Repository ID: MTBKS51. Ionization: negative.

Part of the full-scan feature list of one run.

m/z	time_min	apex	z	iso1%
183.009	9.26	1.3e1	-	-
217.853	9.28	9.4e0	-	-
143.864	9.28	9.1e0	-	-
157.865	9.28	9.1e0	-	-
100.931	9.29	2.3e1	-	-
114.936	9.29	1.1e1	-	-
207.831	9.29	9.1e0	-	-
531.084	9.31	4.0e1	-	-
128.921	9.31	4.1e0	-	-
520.043	9.33	1.5e1	-	-
522.043	9.33	8.1e0	-	-
169.896	9.34	5.1e0	-	-
134.889	9.35	1.9e1	-	-
134.985	9.36	1.2e1	-	-
187.847	9.37	9.5e0	-	-
162.838	9.38	2.3e1	-	-
160.838	9.38	1.7e1	-	-
103.919	9.39	2.0e1	-	-
146.937	9.39	1.6e1	-	-
647.000	9.39	5.1e0	-	-
334.783	9.39	4.1e0	-	-
163.857	9.40	1.1e1	-	-
170.831	9.42	1.6e1	-	-
183.011	9.42	1.4e1	-	-
195.812	9.42	1.3e1	-	-
125.926	9.43	1.6e1	-	-
157.869	9.43	9.1e0	-	-
168.831	9.43	7.1e0	-	-
114.931	9.45	1.2e1	-	-
172.830	9.45	9.1e0	-	-
112.983	9.45	6.1e0	-	-
137.008	9.45	3.8e1	-	-
368.973	9.45	3.6e1	-	-
208.821	9.45	5.1e0	-	-
100.929	9.48	2.4e1	-	-
168.990	9.48	9.6e0	-	-
135.901	9.48	7.1e0	-	-
175.870	9.48	5.7e0	-	-
118.994	9.49	1.0e1	-	-
218.981	9.49	4.6e0	-	-
